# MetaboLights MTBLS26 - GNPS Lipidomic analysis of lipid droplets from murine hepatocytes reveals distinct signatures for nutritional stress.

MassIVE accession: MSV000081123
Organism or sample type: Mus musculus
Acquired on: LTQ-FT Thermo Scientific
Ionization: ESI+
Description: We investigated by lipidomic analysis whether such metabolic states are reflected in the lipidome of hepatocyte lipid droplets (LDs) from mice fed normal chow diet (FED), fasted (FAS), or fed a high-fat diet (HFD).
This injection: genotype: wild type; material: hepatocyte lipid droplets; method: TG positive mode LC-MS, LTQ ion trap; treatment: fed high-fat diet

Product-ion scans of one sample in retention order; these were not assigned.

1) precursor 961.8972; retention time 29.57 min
STRONG: 604.450, 634.550, 661.521, 662.541, 944.837. MEDIUM: 578.564, 605.570, 606.574, 631.617, 632.492, 633.565, 660.585, 687.626, 688.529, 944.322. WEAK: 575.593, 576.869, 577.575, 603.551, 659.428.

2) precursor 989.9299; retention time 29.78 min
STRONG: 649.730, 661.512, 689.527, 972.820. MEDIUM: 604.448, 605.671, 634.555, 655.946, 659.497, 690.861, 705.674, 707.410, 921.946. WEAK: 467.091, 633.727.

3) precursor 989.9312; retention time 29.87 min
STRONG: 661.609, 689.473, 690.588, 972.976. MEDIUM: 575.688, 632.689, 634.676, 660.671, 677.400, 688.407, 691.592, 705.592. WEAK: 605.091, 685.273, 733.545, 930.727, 962.273.

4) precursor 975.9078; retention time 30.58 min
STRONG: 604.602, 675.584, 676.678. MEDIUM: 603.645, 632.634, 958.795. WEAK: 383.318, 647.636.

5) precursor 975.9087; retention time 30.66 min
STRONG: 603.567, 604.590, 675.635, 676.563. MEDIUM: 632.955, 648.497, 661.688, 958.497. WEAK: 646.772.

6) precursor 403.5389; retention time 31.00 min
STRONG: 334.921. MEDIUM: 266.888, 276.973, 335.842, 343.234, 344.885. WEAK: 265.992, 284.223, 385.163.

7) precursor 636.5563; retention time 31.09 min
STRONG: 568.799, 601.454, 619.384. MEDIUM: 339.271, 499.658, 567.796. WEAK: 310.272, 365.239, 397.448, 459.998, 488.816, 550.739, 579.017, 618.496.

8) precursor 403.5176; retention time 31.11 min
STRONG: 334.836. MEDIUM: 288.976, 335.947, 342.997, 344.880. WEAK: 317.824, 329.006, 341.205, 385.379.

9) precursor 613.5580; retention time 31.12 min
STRONG: 356.111, 357.070, 358.081, 544.761. MEDIUM: 354.930, 545.765, 578.352. WEAK: 339.913, 342.276, 370.451, 463.013, 566.545.

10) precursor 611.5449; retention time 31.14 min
STRONG: 354.983, 355.991. MEDIUM: 281.025, 542.730. WEAK: 221.105, 267.048, 282.080, 371.067, 371.894, 489.955, 543.785, 565.895.

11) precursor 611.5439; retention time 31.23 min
STRONG: 354.979, 356.023. MEDIUM: 282.044, 542.848. WEAK: 221.105, 267.066, 372.024, 593.913.

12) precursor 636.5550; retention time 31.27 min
STRONG: 601.485. MEDIUM: 337.230, 339.262, 365.422, 567.909, 568.505, 569.033, 619.182, 619.703. WEAK: 245.048, 341.053, 433.241, 437.328, 493.137, 576.868, 589.964.

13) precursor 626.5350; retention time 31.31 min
STRONG: 465.369. MEDIUM: 327.170, 355.165, 558.912, 609.154. WEAK: 353.253, 493.232, 609.804.

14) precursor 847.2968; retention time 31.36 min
STRONG: 549.554, 573.480, 575.465, 778.783, 829.626. MEDIUM: 547.566, 601.621, 633.279, 811.738. WEAK: 409.402, 507.314, 546.670, 688.683, 716.856, 772.855, 787.583.

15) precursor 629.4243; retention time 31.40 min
STRONG: 356.214, 467.420, 468.406. MEDIUM: 319.225, 383.232, 440.406, 482.410, 498.953, 513.041, 560.954, 561.811. WEAK: 355.182.

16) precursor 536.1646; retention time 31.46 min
STRONG: 280.973, 502.833, 518.774. WEAK: 476.834.

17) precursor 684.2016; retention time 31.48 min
STRONG: 428.938. MEDIUM: 341.035, 355.117. WEAK: 383.164, 444.826.

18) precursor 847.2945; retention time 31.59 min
STRONG: 549.398, 573.343, 575.483, 829.525. MEDIUM: 547.513, 551.447, 601.640, 778.571, 779.081, 830.032. WEAK: 574.048, 577.731, 602.422, 702.773.

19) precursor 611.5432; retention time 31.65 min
STRONG: 354.996, 355.976. MEDIUM: 281.010, 371.919. WEAK: 221.165, 222.115, 268.011, 370.910, 593.896.

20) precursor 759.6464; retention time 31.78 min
STRONG: 281.115, 282.043, 502.895. MEDIUM: 266.088, 355.269, 415.965, 430.062, 503.968, 638.168, 691.773, 703.800, 736.273, 741.631, 742.225. WEAK: 222.144, 265.155, 415.228, 606.860, 609.043, 699.686.

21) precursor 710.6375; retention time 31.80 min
STRONG: 437.334, 549.609. MEDIUM: 411.235, 465.415, 577.432. WEAK: 485.963, 493.363, 663.768, 681.045, 700.960.

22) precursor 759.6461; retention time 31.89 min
STRONG: 281.058, 282.148, 429.971, 503.066, 503.975. MEDIUM: 249.011, 341.954, 355.190, 416.042, 428.956, 504.857, 519.134, 629.682, 740.494, 741.510. WEAK: 324.912, 340.958, 356.228, 486.455.

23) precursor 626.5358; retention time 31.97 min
STRONG: 465.275. MEDIUM: 327.221, 609.223. WEAK: 353.345, 557.768, 558.857, 591.486.

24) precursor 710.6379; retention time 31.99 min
STRONG: 411.295, 437.384, 439.326, 549.518. MEDIUM: 465.549, 467.459, 577.514, 642.827, 693.096. WEAK: 583.863, 642.000, 657.783.

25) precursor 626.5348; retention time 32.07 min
STRONG: 465.312. MEDIUM: 327.251, 355.324, 609.268. WEAK: 353.175, 591.339.

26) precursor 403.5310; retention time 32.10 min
STRONG: 334.856, 385.226. MEDIUM: 249.087, 252.137, 276.054, 296.826, 317.127, 328.819, 336.218, 343.044, 357.048, 358.312, 361.038, 386.181. WEAK: 258.136, 294.000, 304.048, 359.000.

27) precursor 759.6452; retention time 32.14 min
STRONG: 281.023, 282.036. MEDIUM: 249.042, 341.155, 355.233, 416.023, 429.179, 430.088, 502.998, 503.971, 584.772. WEAK: 356.222, 415.049, 502.417, 505.138, 699.000.

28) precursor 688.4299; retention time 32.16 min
STRONG: 431.030. MEDIUM: 343.046, 357.187, 430.228, 432.045, 433.052, 483.316, 620.667. WEAK: 221.091, 341.410, 355.091, 361.046, 528.636, 541.545, 620.000, 652.636.

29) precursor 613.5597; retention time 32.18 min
STRONG: 356.143, 357.005, 358.097. MEDIUM: 313.358, 339.266, 355.033, 544.589, 578.497, 596.324. WEAK: 264.221, 281.004, 283.142, 340.267, 373.990, 386.224, 466.457, 509.995, 549.455, 579.943, 595.468.

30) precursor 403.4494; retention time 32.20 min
STRONG: 277.093, 334.989, 357.010, 385.154. MEDIUM: 251.004, 258.177, 258.917, 263.235, 269.050, 299.002, 303.958, 321.957, 329.050, 344.859, 361.868, 386.225. WEAK: 187.182, 233.273, 247.000, 318.818, 358.909, 383.091.

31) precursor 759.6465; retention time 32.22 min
STRONG: 281.125, 502.980. MEDIUM: 281.995, 341.001, 354.903, 428.950, 430.004, 504.042, 674.138, 690.771. WEAK: 265.226, 342.081, 416.139, 623.133, 724.768.

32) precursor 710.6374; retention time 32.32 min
STRONG: 411.350, 437.295, 439.383, 549.542, 577.481, 693.387. MEDIUM: 313.321, 465.412, 467.373, 493.444, 521.444, 605.470. WEAK: 509.045, 535.588, 655.034, 664.507, 675.056.

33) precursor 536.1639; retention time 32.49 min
STRONG: 280.995, 518.780. MEDIUM: 502.815.

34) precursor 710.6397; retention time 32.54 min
STRONG: 411.388, 437.321, 439.391. MEDIUM: 465.368, 549.407, 577.490, 693.535. WEAK: 467.548, 545.313, 665.417.

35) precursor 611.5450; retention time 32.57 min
STRONG: 355.021, 356.044. MEDIUM: 282.028, 576.600. WEAK: 221.184, 266.937, 281.104, 372.020.

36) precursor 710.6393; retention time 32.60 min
STRONG: 437.340, 439.340, 549.438, 577.509, 693.252. MEDIUM: 411.336, 467.304, 492.954. WEAK: 465.182, 516.730, 642.677, 675.294.

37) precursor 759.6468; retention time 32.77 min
STRONG: 281.030, 282.094, 503.978. MEDIUM: 266.230, 341.261, 342.271, 429.145, 430.000, 459.225, 460.231, 503.047, 566.580, 691.415. WEAK: 269.046, 415.051, 461.273, 502.508, 596.591.

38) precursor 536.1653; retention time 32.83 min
STRONG: 281.029, 518.763. MEDIUM: 502.851. WEAK: 221.077.

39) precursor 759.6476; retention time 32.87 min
STRONG: 281.107, 282.035, 429.975. MEDIUM: 341.006, 341.956, 355.124, 429.175, 502.846, 503.922, 691.095, 741.870, 742.690. WEAK: 250.876, 356.039, 416.402, 651.220, 677.687, 721.592, 724.590, 728.035.

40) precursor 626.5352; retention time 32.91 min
STRONG: 465.307. MEDIUM: 327.236, 353.199, 355.175, 609.178, 609.696. WEAK: 493.373, 557.747, 591.516.
